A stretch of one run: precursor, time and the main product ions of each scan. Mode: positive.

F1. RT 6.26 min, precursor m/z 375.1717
| m/z | I |
| :-: | :-: |
| 263.047 | 435 |
| 319.110 | 999 |
| 375.172 | 630 |

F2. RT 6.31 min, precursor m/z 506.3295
| m/z | I |
| :-: | :-: |
| 110.130 | 35 |
| 132.049 | 41 |
| 148.055 | 33 |
| 162.196 | 31 |
| 176.895 | 32 |
| 184.071 | 41 |
| 367.354 | 32 |
| 375.167 | 68 |
| 376.175 | 365 |
| 377.179 | 638 |
| 378.762 | 36 |
| 423.867 | 38 |
| 432.238 | 289 |
| 433.241 | 999 |
| 472.969 | 34 |
| 480.917 | 31 |
| 489.304 | 634 |
| 500.518 | 34 |

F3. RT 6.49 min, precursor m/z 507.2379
| m/z | I |
| :-: | :-: |
| 184.083 | 206 |
| 313.888 | 57 |
| 356.170 | 37 |
| 365.211 | 67 |
| 383.281 | 194 |
| 414.766 | 71 |
| 421.960 | 71 |
| 422.899 | 99 |
| 424.945 | 114 |
| 426.027 | 41 |
| 447.167 | 253 |
| 448.034 | 64 |
| 449.291 | 273 |
| 455.094 | 56 |
| 461.363 | 33 |
| 464.863 | 31 |
| 471.488 | 32 |
| 472.206 | 58 |
| 488.441 | 45 |
| 489.426 | 248 |
| 490.313 | 999 |
| 498.783 | 585 |

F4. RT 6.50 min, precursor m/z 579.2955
| m/z | I |
| :-: | :-: |
| 128.953 | 40 |
| 184.074 | 45 |
| 331.130 | 305 |
| 369.183 | 62 |
| 377.091 | 145 |
| 387.193 | 698 |
| 409.118 | 186 |
| 433.154 | 999 |
| 465.180 | 996 |

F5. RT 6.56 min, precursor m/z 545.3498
| m/z | I |
| :-: | :-: |
| 184.045 | 999 |
| 185.141 | 184 |
| 359.246 | 68 |
| 485.101 | 31 |
| 526.361 | 160 |
| 527.348 | 969 |

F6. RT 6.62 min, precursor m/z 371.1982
| m/z | I |
| :-: | :-: |
| 101.069 | 43 |
| 158.983 | 535 |
| 164.991 | 94 |
| 211.018 | 73 |
| 215.044 | 999 |
| 268.254 | 39 |
| 315.103 | 50 |
| 353.353 | 34 |
| 355.139 | 31 |

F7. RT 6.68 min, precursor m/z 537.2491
| m/z | I |
| :-: | :-: |
| 281.145 | 175 |
| 282.165 | 126 |
| 300.112 | 70 |
| 319.900 | 51 |
| 321.351 | 63 |
| 357.137 | 66 |
| 419.276 | 66 |
| 437.222 | 554 |
| 446.444 | 79 |
| 450.999 | 55 |
| 452.344 | 135 |
| 455.078 | 84 |
| 456.074 | 197 |
| 461.203 | 69 |
| 462.347 | 63 |
| 467.419 | 64 |
| 468.703 | 97 |
| 477.250 | 219 |
| 479.010 | 999 |
| 479.817 | 57 |
| 494.003 | 159 |
| 497.861 | 54 |
| 501.110 | 67 |
| 504.142 | 426 |
| 510.980 | 53 |
| 519.464 | 306 |
| 520.102 | 963 |
| 528.818 | 166 |

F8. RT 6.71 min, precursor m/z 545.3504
| m/z | I |
| :-: | :-: |
| 97.915 | 38 |
| 104.107 | 123 |
| 128.954 | 63 |
| 128.970 | 47 |
| 130.062 | 40 |
| 150.974 | 39 |
| 174.861 | 39 |
| 184.073 | 999 |
| 185.077 | 188 |
| 217.055 | 42 |
| 237.101 | 42 |
| 264.807 | 37 |
| 283.089 | 53 |
| 309.251 | 42 |
| 371.939 | 40 |
| 401.816 | 42 |
| 424.182 | 44 |
| 468.876 | 50 |
| 503.780 | 42 |

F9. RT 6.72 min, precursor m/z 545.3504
| m/z | I |
| :-: | :-: |
| 168.142 | 71 |
| 184.044 | 527 |
| 185.047 | 77 |
| 401.802 | 47 |
| 405.159 | 56 |
| 435.090 | 39 |
| 459.971 | 84 |
| 461.010 | 73 |
| 463.040 | 159 |
| 467.465 | 52 |
| 468.559 | 63 |
| 473.744 | 999 |
| 474.517 | 177 |
| 477.975 | 32 |
| 483.233 | 46 |
| 485.242 | 780 |
| 486.968 | 243 |
| 490.352 | 35 |
| 501.168 | 78 |
| 502.506 | 31 |
| 503.135 | 67 |
| 514.601 | 35 |
| 518.783 | 41 |
| 519.873 | 43 |
| 526.246 | 82 |
| 527.333 | 622 |
| 528.357 | 105 |
| 536.455 | 65 |

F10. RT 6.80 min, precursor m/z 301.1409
| m/z | I |
| :-: | :-: |
| 127.157 | 38 |
| 173.152 | 199 |
| 177.000 | 34 |
| 187.216 | 46 |
| 191.085 | 87 |
| 197.103 | 31 |
| 217.257 | 48 |
| 218.950 | 28 |
| 221.093 | 35 |
| 240.252 | 401 |
| 241.227 | 78 |
| 242.173 | 40 |
| 243.198 | 45 |
| 245.098 | 282 |
| 255.127 | 919 |
| 265.091 | 113 |
| 283.113 | 428 |
| 284.143 | 116 |
| 301.138 | 999 |

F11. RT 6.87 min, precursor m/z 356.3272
| m/z | I |
| :-: | :-: |
| 129.164 | 117 |
| 132.018 | 233 |
| 146.102 | 60 |
| 166.003 | 63 |
| 200.152 | 115 |
| 223.067 | 64 |
| 227.206 | 94 |
| 229.240 | 230 |
| 230.286 | 57 |
| 264.255 | 73 |
| 268.254 | 416 |
| 269.266 | 141 |
| 270.863 | 111 |
| 281.352 | 140 |
| 296.201 | 420 |
| 297.081 | 116 |
| 299.347 | 163 |
| 300.370 | 192 |
| 314.215 | 219 |
| 316.135 | 136 |
| 321.271 | 73 |
| 328.355 | 161 |
| 329.153 | 62 |
| 333.343 | 88 |
| 338.320 | 674 |
| 339.390 | 999 |
| 340.214 | 181 |
| 343.027 | 78 |

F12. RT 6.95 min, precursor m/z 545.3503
| m/z | I |
| :-: | :-: |
| 128.958 | 136 |
| 184.033 | 268 |
| 331.142 | 119 |
| 391.247 | 137 |
| 428.011 | 136 |
| 436.786 | 108 |
| 458.902 | 113 |
| 460.029 | 604 |
| 461.001 | 174 |
| 463.074 | 590 |
| 473.549 | 465 |
| 482.282 | 129 |
| 485.101 | 789 |
| 486.192 | 421 |
| 487.104 | 857 |
| 487.855 | 280 |
| 489.220 | 195 |
| 501.022 | 179 |
| 501.942 | 156 |
| 505.369 | 115 |
| 517.558 | 139 |
| 519.082 | 225 |
| 527.308 | 999 |
| 528.106 | 520 |
| 529.335 | 184 |
| 533.344 | 115 |
| 536.944 | 197 |
| 539.010 | 154 |

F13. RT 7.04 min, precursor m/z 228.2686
| m/z | I |
| :-: | :-: |
| 83.009 | 42 |
| 94.018 | 39 |
| 99.117 | 383 |
| 113.138 | 511 |
| 123.113 | 63 |
| 125.100 | 60 |
| 127.130 | 326 |
| 129.105 | 59 |
| 141.185 | 231 |
| 144.106 | 38 |
| 154.058 | 143 |
| 156.168 | 110 |
| 168.182 | 37 |
| 169.171 | 154 |
| 170.174 | 139 |
| 175.145 | 264 |
| 182.214 | 244 |
| 184.196 | 158 |
| 191.234 | 36 |
| 197.071 | 71 |
| 210.150 | 999 |
| 211.190 | 674 |

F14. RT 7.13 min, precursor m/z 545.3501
| m/z | I |
| :-: | :-: |
| 129.021 | 144 |
| 296.360 | 175 |
| 317.136 | 266 |
| 359.209 | 999 |
| 367.322 | 110 |
| 383.225 | 158 |
| 385.306 | 127 |
| 391.326 | 136 |
| 399.436 | 133 |
| 459.000 | 319 |
| 460.227 | 305 |
| 461.093 | 490 |
| 463.092 | 397 |
| 464.049 | 176 |
| 470.095 | 149 |
| 485.168 | 712 |
| 486.573 | 356 |
| 487.364 | 837 |
| 488.251 | 298 |
| 489.250 | 353 |
| 500.921 | 381 |
| 503.211 | 189 |
| 509.208 | 117 |
| 518.848 | 205 |
| 526.227 | 160 |
| 527.351 | 551 |
| 528.381 | 522 |
| 537.316 | 136 |

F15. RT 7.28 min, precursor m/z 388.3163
| m/z | I |
| :-: | :-: |
| 223.052 | 30 |
| 229.243 | 33 |
| 233.003 | 46 |
| 234.169 | 41 |
| 255.297 | 64 |
| 269.062 | 153 |
| 286.906 | 34 |
| 303.010 | 82 |
| 307.055 | 50 |
| 310.175 | 32 |
| 312.151 | 33 |
| 319.163 | 30 |
| 328.137 | 252 |
| 330.175 | 113 |
| 331.121 | 67 |
| 332.069 | 87 |
| 343.308 | 39 |
| 346.193 | 78 |
| 347.218 | 344 |
| 356.297 | 47 |
| 368.381 | 65 |
| 370.227 | 354 |
| 371.211 | 999 |

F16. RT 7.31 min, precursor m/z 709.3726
| m/z | I |
| :-: | :-: |
| 283.070 | 99 |
| 383.167 | 104 |
| 387.214 | 112 |
| 407.359 | 109 |
| 437.502 | 130 |
| 470.316 | 95 |
| 481.103 | 452 |
| 558.566 | 101 |
| 607.197 | 134 |
| 624.389 | 859 |
| 625.239 | 606 |
| 626.363 | 127 |
| 627.313 | 999 |
| 628.237 | 155 |
| 633.301 | 108 |
| 647.568 | 99 |
| 649.384 | 499 |
| 650.570 | 246 |
| 651.389 | 446 |
| 652.312 | 93 |
| 656.602 | 165 |
| 665.411 | 212 |
| 666.211 | 167 |
| 667.254 | 117 |
| 691.572 | 654 |
| 692.753 | 347 |
| 693.727 | 122 |
| 697.267 | 101 |

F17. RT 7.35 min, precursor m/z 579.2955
| m/z | I |
| :-: | :-: |
| 98.961 | 53 |
| 126.860 | 46 |
| 173.039 | 44 |
| 199.820 | 42 |
| 213.052 | 206 |
| 214.895 | 50 |
| 244.766 | 41 |
| 259.013 | 358 |
| 331.130 | 511 |
| 369.181 | 57 |
| 377.091 | 378 |
| 387.193 | 557 |
| 408.924 | 44 |
| 409.118 | 999 |
| 433.154 | 819 |
| 463.698 | 44 |
| 465.180 | 911 |
| 539.945 | 52 |

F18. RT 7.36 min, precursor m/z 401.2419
| m/z | I |
| :-: | :-: |
| 114.980 | 33 |
| 132.007 | 167 |
| 156.007 | 117 |
| 173.033 | 999 |
| 191.044 | 31 |
| 343.190 | 117 |

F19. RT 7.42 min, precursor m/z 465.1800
| m/z | I |
| :-: | :-: |
| 212.978 | 247 |
| 258.952 | 836 |
| 285.163 | 42 |
| 387.114 | 488 |
| 407.061 | 36 |
| 409.036 | 999 |
| 433.098 | 746 |
| 465.181 | 51 |

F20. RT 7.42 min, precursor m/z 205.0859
| m/z | I |
| :-: | :-: |
| 101.920 | 231 |
| 162.128 | 460 |
| 164.921 | 999 |
| 205.089 | 737 |

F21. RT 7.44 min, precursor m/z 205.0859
| m/z | I |
| :-: | :-: |
| 146.850 | 38 |
| 149.010 | 999 |
| 162.097 | 31 |
| 163.046 | 100 |
| 187.188 | 115 |

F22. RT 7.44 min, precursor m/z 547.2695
| m/z | I |
| :-: | :-: |
| 103.947 | 34 |
| 104.107 | 63 |
| 128.953 | 202 |
| 184.073 | 999 |
| 185.077 | 256 |
| 191.053 | 36 |
| 237.153 | 36 |
| 273.049 | 34 |
| 283.876 | 35 |
| 377.089 | 47 |
| 396.895 | 33 |
| 433.153 | 212 |
| 461.268 | 63 |
| 465.145 | 48 |
| 465.232 | 60 |
| 468.877 | 32 |
| 526.865 | 39 |

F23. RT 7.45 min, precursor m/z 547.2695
| m/z | I |
| :-: | :-: |
| 184.129 | 537 |
| 185.161 | 64 |
| 296.947 | 31 |
| 403.330 | 42 |
| 431.267 | 34 |
| 433.156 | 81 |
| 462.124 | 116 |
| 465.140 | 204 |
| 469.855 | 41 |
| 486.442 | 76 |
| 487.334 | 438 |
| 488.363 | 165 |
| 489.253 | 92 |
| 490.270 | 96 |
| 501.279 | 34 |
| 503.097 | 50 |
| 512.482 | 57 |
| 515.394 | 33 |
| 528.327 | 343 |
| 529.369 | 999 |
| 530.399 | 531 |

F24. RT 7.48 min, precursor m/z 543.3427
| m/z | I |
| :-: | :-: |
| 195.213 | 41 |
| 308.918 | 48 |
| 327.240 | 36 |
| 333.337 | 59 |
| 389.293 | 60 |
| 391.177 | 36 |
| 419.257 | 35 |
| 436.812 | 157 |
| 461.265 | 97 |
| 462.085 | 32 |
| 469.058 | 46 |
| 483.276 | 83 |
| 484.399 | 72 |
| 485.259 | 387 |
| 487.240 | 999 |
| 495.982 | 33 |
| 525.281 | 121 |
| 526.250 | 73 |
| 531.770 | 58 |

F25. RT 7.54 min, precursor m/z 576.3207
| m/z | I |
| :-: | :-: |
| 94.903 | 32 |
| 104.107 | 450 |
| 166.153 | 32 |
| 203.009 | 35 |
| 233.822 | 31 |
| 284.761 | 35 |
| 323.756 | 30 |
| 377.097 | 48 |
| 433.155 | 167 |
| 435.313 | 35 |
| 459.249 | 999 |
| 459.537 | 32 |
| 518.321 | 434 |
| 538.282 | 31 |

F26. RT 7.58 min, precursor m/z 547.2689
| m/z | I |
| :-: | :-: |
| 184.131 | 66 |
| 242.196 | 34 |
| 433.201 | 33 |
| 461.034 | 69 |
| 465.183 | 52 |
| 473.256 | 51 |
| 486.279 | 50 |
| 487.333 | 96 |
| 488.249 | 98 |
| 491.188 | 999 |
| 505.548 | 39 |
| 526.950 | 30 |
| 528.472 | 221 |
| 529.405 | 399 |
| 530.437 | 249 |
| 547.266 | 122 |

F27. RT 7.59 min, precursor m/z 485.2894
| m/z | I |
| :-: | :-: |
| 123.092 | 31 |
| 133.020 | 999 |
| 139.035 | 42 |
| 147.025 | 90 |
| 151.018 | 33 |
| 169.035 | 175 |
| 187.040 | 72 |
| 243.119 | 37 |
| 279.114 | 42 |
| 303.146 | 37 |
| 315.093 | 34 |
| 333.115 | 170 |
| 335.172 | 76 |
| 351.147 | 401 |
| 467.264 | 54 |

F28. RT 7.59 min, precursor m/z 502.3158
| m/z | I |
| :-: | :-: |
| 104.107 | 418 |
| 105.060 | 395 |
| 121.064 | 381 |
| 122.071 | 595 |
| 128.953 | 999 |
| 133.085 | 652 |
| 133.974 | 294 |
| 165.091 | 462 |
| 181.227 | 343 |
| 213.194 | 301 |
| 225.859 | 347 |
| 284.149 | 352 |
| 310.346 | 287 |
| 335.364 | 308 |
| 339.289 | 532 |
| 377.080 | 425 |
| 432.662 | 392 |
| 443.271 | 662 |

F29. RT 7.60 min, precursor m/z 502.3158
| m/z | I |
| :-: | :-: |
| 443.292 | 35 |
| 446.319 | 33 |
| 459.268 | 53 |
| 485.256 | 999 |
| 494.232 | 42 |

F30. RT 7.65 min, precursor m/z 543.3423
| m/z | I |
| :-: | :-: |
| 335.237 | 47 |
| 367.141 | 30 |
| 383.997 | 134 |
| 417.431 | 45 |
| 437.090 | 48 |
| 451.404 | 65 |
| 458.653 | 77 |
| 475.282 | 42 |
| 484.017 | 70 |
| 485.300 | 209 |
| 487.235 | 999 |
| 499.295 | 58 |
| 522.900 | 35 |
| 525.685 | 124 |
| 536.123 | 59 |

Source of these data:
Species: Homo sapiens
Mass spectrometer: LTQ Orbitrap Velos
This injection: strain: Huh7 cell line; time: 48 h post infection; treatment: Zika virus infection; method: positive ion mode lipidomics, LC-MS/MS; material: cultured cells (lipid extract)
Project: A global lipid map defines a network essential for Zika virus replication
